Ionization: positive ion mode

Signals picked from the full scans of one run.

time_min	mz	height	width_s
1.57	185.115	5.6e3	2
1.57	239.966	3.6e3	19
1.58	218.977	4.2e3	8
1.58	129.979	3.6e3	6
1.59	272.933	4.8e3	6
1.59	137.969	3.4e3	16
1.60	220.026	5.6e3	4
1.60	195.960	4.6e3	10
1.60	126.990	3.9e3	2
1.61	279.092	5.6e3	13
1.61	236.995	4.3e3	7
1.65	257.975	6.3e3	5
1.65	130.016	3.7e3	9
1.65	126.990	3.5e3	2
1.66	220.026	5.9e3	2
1.68	126.995	3.7e3	2
1.69	241.979	3.5e3	3
1.70	160.987	1.5e4	53
1.71	273.955	1.5e4	53
1.71	290.945	8.9e3	53
1.71	289.927	4.2e3	50
1.71	159.969	9.6e3	77
1.71	203.034	9.5e3	51
1.71	357.076	3.4e3	12
1.72	195.961	4.4e3	10
1.73	185.560	3.7e3	44
1.74	128.019	2.2e4	77
1.74	118.122	9.7e3	49
1.74	220.023	7.2e3	5
1.74	236.999	3.5e3	2
1.75	257.975	7.2e3	5
1.75	231.907	5.0e3	3
1.75	162.007	4.4e3	52
1.76	79.018	7.9e3	52
1.76	187.056	5.8e3	52
1.77	220.026	6.8e3	3
1.78	123.054	1.0e4	3
1.78	197.175	6.1e3	2
1.78	293.071	4.9e3	4
1.78	274.968	3.3e3	3
1.78	275.077	3.3e3	3
1.78	134.117	1.3e4	8
1.79	274.965	3.6e3	7
1.81	255.944	8.6e3	39
1.81	156.041	7.1e3	77
1.83	417.203	5.4e3	3
1.83	231.907	4.9e3	3
1.83	257.975	6.1e3	4
1.83	239.966	3.8e3	8
1.84	192.064	4.2e3	3
1.85	162.009	3.8e3	6
1.85	323.187	8.6e3	3
1.85	195.965	3.5e3	3
1.86	323.182	1.2e4	2
1.86	351.165	1.0e4	2
1.86	167.013	8.9e3	52
1.86	257.979	5.9e3	2
1.86	126.991	4.3e3	15
1.86	370.135	3.7e3	2
1.87	327.056	1.4e4	2
1.87	334.521	7.3e3	2
1.87	668.027	5.7e3	2
1.87	397.016	4.5e3	2
1.87	124.086	3.9e3	5
1.87	236.995	3.7e3	2
1.87	346.033	2.2e4	2
1.87	355.039	1.8e4	2
1.87	542.069	1.8e4	2
1.87	327.061	1.6e4	2
1.87	630.084	1.5e4	2
1.87	136.062	1.4e4	2
1.87	653.108	1.1e4	2
1.87	334.517	7.8e3	3
1.87	338.047	6.2e3	2
1.87	478.108	5.7e3	2
1.87	388.008	5.6e3	2
1.87	330.058	4.0e3	2
1.87	691.055	3.2e3	1
1.88	112.050	2.0e4	3
1.88	363.034	4.6e3	3
1.88	354.030	2.2e4	2
1.88	669.106	1.7e4	3
1.88	153.041	9.8e3	2
1.88	556.005	6.9e3	2
1.88	550.117	6.5e3	2
1.88	518.054	6.2e3	2
1.88	335.058	5.9e3	2
1.88	307.064	4.2e3	2
1.88	294.538	4.1e3	4
1.88	363.038	3.8e3	2
1.88	396.007	3.4e3	2
1.89	669.101	1.5e4	2
1.89	498.555	6.2e3	2
1.89	707.051	3.4e3	2
1.89	479.580	1.1e4	2
1.89	738.377	7.5e3	2
1.89	358.698	4.1e3	2
1.90	263.068	1.3e4	4
1.90	716.392	7.6e3	2
1.90	131.049	1.5e4	1
1.90	188.067	1.1e4	3
1.90	654.096	1.0e4	2
1.90	333.991	1.0e4	3
1.90	245.061	6.0e3	2
1.90	453.062	5.9e3	2
1.90	254.161	4.5e3	2
1.90	210.049	4.4e3	3
1.90	346.527	4.0e3	2
1.90	107.049	3.6e3	3
1.90	272.021	3.5e3	3
1.91	369.111	2.3e4	2
1.91	102.046	1.9e4	2
1.91	91.054	1.9e4	2
1.91	119.072	1.4e4	3
1.91	267.029	1.3e4	3
1.91	93.069	1.2e4	2
1.91	77.038	1.1e4	3
1.91	302.002	9.4e3	3
1.91	204.034	8.9e3	3
1.91	234.059	7.2e3	3
1.91	120.870	6.9e3	1
1.91	572.135	6.3e3	2
1.91	247.128	5.4e3	2
1.91	391.096	4.8e3	2
1.91	117.057	4.5e3	3
1.91	246.206	2.1e4	2
1.91	310.174	6.4e3	5
1.92	279.096	8.9e3	3
1.92	156.044	5.6e3	2
1.92	439.598	5.4e3	1
1.92	491.583	5.3e3	2
1.92	589.139	1.2e4	2
1.92	476.035	5.0e3	2
1.92	510.564	3.3e3	2
1.93	306.052	1.1e4	2
1.93	573.141	8.7e3	2
1.93	462.100	6.8e3	2
1.93	314.047	6.3e3	2
1.93	315.052	3.4e3	2
1.93	459.067	3.8e3	3
1.93	385.342	3.5e3	3
1.93	368.150	3.3e3	3
1.94	367.151	1.6e4	3
1.94	336.069	8.8e3	2
1.94	365.208	3.6e3	3
1.94	459.249	3.4e3	3
1.94	365.213	4.2e3	3
1.95	593.299	1.4e4	2
1.96	216.194	8.2e3	2
1.96	364.705	6.6e3	2
1.96	386.688	5.3e3	2
1.96	257.979	5.2e3	4
1.96	236.999	3.6e3	7
1.96	240.102	1.3e4	2
1.97	250.093	2.5e4	2
1.97	263.596	1.1e4	2
1.97	335.513	6.0e3	2
1.97	342.164	5.2e3	2
1.97	347.216	4.1e3	2
1.97	502.765	3.8e3	2
1.97	306.542	1.5e4	2
1.97	263.593	1.0e4	2
1.97	315.548	6.3e3	2
1.97	563.729	5.8e3	2
1.97	346.968	4.7e3	3
1.97	459.554	4.1e3	2
1.97	218.974	3.9e3	8
1.98	552.735	1.5e4	2
1.98	530.758	7.6e3	3
1.98	541.745	6.3e3	1
1.98	305.085	6.3e3	2
1.98	187.055	3.4e3	13
1.98	366.821	3.4e3	2
1.98	465.705	9.1e3	2
1.98	590.124	8.8e3	2
1.98	408.221	6.6e3	2
1.98	443.721	5.9e3	2
1.98	452.097	5.2e3	3
1.98	314.539	4.3e3	2
1.98	479.064	3.9e3	2
1.99	509.220	1.1e4	2
1.99	377.140	7.8e3	2
1.99	487.236	6.9e3	2
1.99	534.213	5.4e3	2
1.99	265.080	5.4e3	2
1.99	523.223	4.4e3	2
1.99	350.704	3.6e3	2
1.99	460.095	3.5e3	4
1.99	241.979	3.2e3	5
1.99	236.073	7.5e3	4
1.99	520.211	3.7e3	2
2.00	239.966	4.4e3	8
2.00	220.023	3.7e3	9
2.01	255.945	9.6e3	2
2.01	118.122	6.1e3	21
2.01	364.876	1.1e4	2
2.01	381.700	4.3e3	2
2.02	88.952	2.2e4	2
2.02	188.920	1.5e4	1
2.02	416.214	1.3e4	2
2.02	231.908	1.0e4	18
2.02	151.035	9.4e3	85
2.02	100.111	8.3e3	1
2.02	77.037	7.0e3	2
2.02	280.094	5.8e3	2
2.02	399.206	5.7e3	2
2.02	368.844	5.1e3	3
2.02	558.280	4.2e3	1
2.02	400.232	3.3e3	2
2.02	218.977	4.8e3	5
2.02	420.190	3.6e3	2
2.03	257.975	6.2e3	2
2.04	315.678	1.8e4	2
2.04	430.227	5.3e3	2
2.04	329.673	4.8e3	2
2.04	334.651	3.7e3	2
2.04	297.802	3.2e3	2
2.04	348.104	8.1e3	2
2.04	407.687	4.5e3	2
2.04	446.195	3.8e3	2
2.05	472.240	1.8e4	2
2.05	156.041	6.7e3	8
2.05	324.678	4.8e3	2
2.05	255.598	4.8e3	2
2.06	257.979	5.9e3	4
2.06	446.909	6.6e3	2
2.06	311.123	3.8e3	2
2.07	279.092	6.8e3	9
2.07	358.695	6.1e3	2
2.07	335.682	3.3e3	2
2.07	218.151	6.1e3	10
2.07	330.931	3.7e3	3
2.07	295.128	3.4e3	2
2.08	154.990	5.8e3	153
2.08	239.966	5.1e3	5
2.08	202.013	5.1e3	111
2.09	405.160	1.2e4	2
2.09	361.169	5.6e3	2
2.09	255.942	1.0e4	2
2.09	340.071	4.2e3	2
2.10	172.309	7.1e3	2
2.10	302.195	6.8e3	2
2.10	438.718	4.3e3	2
2.10	375.871	3.8e3	2
2.10	383.024	6.3e3	2
2.10	331.134	3.4e3	2
2.11	242.100	7.1e3	2
2.11	481.243	4.1e3	2
2.11	220.117	2.4e4	2
2.11	195.122	1.1e4	2
2.11	233.074	7.3e3	2
2.11	138.541	3.5e3	2
2.11	129.538	3.2e3	2
2.11	150.049	3.2e3	2
2.12	298.039	5.5e3	7
2.12	218.974	4.5e3	6
2.12	449.207	3.3e3	2
2.13	377.689	3.5e3	2
2.13	252.071	8.2e3	2
2.13	218.977	4.3e3	7
2.15	347.851	1.9e4	2
2.15	521.271	1.2e4	2
2.15	247.128	1.1e4	3
2.15	407.213	7.6e3	1
2.15	344.686	7.4e3	2
2.15	424.190	7.2e3	3
2.15	419.136	6.1e3	2
2.15	406.200	5.2e3	2
2.15	360.837	4.4e3	2
2.15	201.123	3.7e3	3
2.16	360.496	6.6e3	3
2.17	279.092	7.5e3	12
2.17	255.945	1.1e4	4
2.17	218.151	6.5e3	43
2.17	506.258	6.4e3	3
2.17	633.072	3.8e3	2
2.17	506.859	3.6e3	3
2.18	506.460	7.9e3	2
2.18	506.665	6.8e3	2
2.18	236.070	5.9e3	8
2.18	126.990	4.6e3	26
2.18	632.824	4.5e3	3
2.18	236.999	4.1e3	17
2.18	243.133	3.5e3	1
2.18	176.554	4.4e3	49
2.19	207.109	9.2e3	2
2.19	355.671	6.5e3	2
2.19	345.197	3.4e3	2
2.20	142.976	2.4e4	25
2.20	70.013	5.4e3	91
2.20	129.979	4.3e3	31
2.20	389.239	3.7e3	2
2.20	384.558	8.2e3	2
2.21	516.765	4.3e3	2
2.21	402.192	6.7e3	3
2.21	433.563	3.9e3	2
2.22	446.259	1.1e4	2
2.22	593.326	8.4e3	2
2.22	316.144	7.6e3	1
2.22	345.212	7.3e3	2
2.22	334.159	7.0e3	2
2.22	373.197	5.7e3	2
2.22	228.100	4.3e3	2
2.23	517.261	2.0e4	2
2.23	384.184	1.5e4	3
2.23	729.413	9.2e3	2
2.23	256.459	7.7e3	2
2.23	630.346	7.1e3	2
2.23	356.206	5.2e3	2
2.23	485.353	5.0e3	2
2.24	391.190	8.7e3	1
2.24	279.096	6.4e3	2
2.24	530.736	3.7e3	1
2.24	600.546	3.6e3	2
2.24	600.796	4.3e3	2
2.24	606.317	4.3e3	2
2.25	420.259	8.5e3	2
2.26	185.022	7.9e3	72
2.26	466.213	4.0e3	2
2.27	257.975	5.8e3	13
2.27	229.152	5.8e3	3
2.27	169.045	4.1e3	118
2.27	373.724	5.4e3	2
2.27	476.756	5.0e3	2
2.27	270.191	3.8e3	4
2.28	318.176	4.6e3	2
2.28	291.103	3.5e3	2
2.29	272.936	6.9e3	8
2.29	277.103	3.4e3	2
2.29	173.928	3.3e3	33
2.30	239.149	1.0e4	3
2.30	340.683	4.7e3	3
2.30	258.169	3.9e3	2
2.30	364.181	3.3e3	1
2.30	353.223	3.2e3	3
2.30	298.096	1.4e4	4
2.30	239.145	9.3e3	4
2.30	136.062	6.4e3	5
2.30	230.138	5.1e3	4
2.31	345.150	9.3e3	2
2.31	375.183	4.6e3	2
2.31	399.233	4.6e3	2
2.31	255.945	1.1e4	16
2.31	566.256	4.9e3	2
2.31	641.831	4.7e3	2
2.31	230.141	4.6e3	3
2.31	443.761	4.1e3	2
2.31	568.743	3.3e3	2
2.32	428.228	4.6e3	2
2.32	295.074	5.5e3	2
2.32	423.257	4.4e3	2
2.32	348.177	3.9e3	2
2.33	229.155	1.4e4	2
2.33	346.221	1.4e4	2
2.33	434.568	6.2e3	2
2.33	115.053	2.0e4	2
2.33	302.078	3.6e3	2
2.33	341.011	3.5e3	2
2.33	302.194	3.4e3	5
2.33	622.830	3.3e3	2
2.34	117.057	2.4e4	2
2.34	132.081	2.3e4	2
2.34	188.318	2.2e4	2
2.34	289.049	1.7e4	2
2.34	227.078	1.3e4	2
2.34	142.065	1.3e4	2
2.34	130.064	1.3e4	2
2.34	622.327	9.6e3	2
2.34	145.083	8.5e3	2
2.34	243.044	8.5e3	2
2.34	306.039	7.6e3	2
2.34	622.074	7.1e3	2
2.34	178.134	6.3e3	2
2.34	160.075	6.2e3	2
2.34	373.000	5.5e3	3
2.34	91.054	3.6e3	2
2.34	631.825	3.4e3	3
2.34	279.089	7.8e3	1
2.34	498.064	5.2e3	3
2.34	497.866	4.9e3	3
2.35	590.312	2.5e4	2
2.35	590.063	2.0e4	2
2.35	472.452	1.1e4	3
2.35	472.253	9.5e3	2
2.35	590.811	8.5e3	3
2.35	439.242	4.7e3	2
2.35	480.040	4.1e3	2
2.35	472.853	4.1e3	2
2.35	479.842	3.9e3	2
2.35	547.966	3.5e3	2
2.36	566.893	2.3e4	2
2.36	708.107	1.8e4	2
2.36	567.091	1.6e4	2
2.36	566.689	1.4e4	2
2.36	567.290	1.1e4	2
2.36	574.479	9.0e3	3
2.36	574.682	7.7e3	3
2.36	472.655	7.4e3	2
2.36	717.841	7.1e3	3
2.36	574.282	6.4e3	3
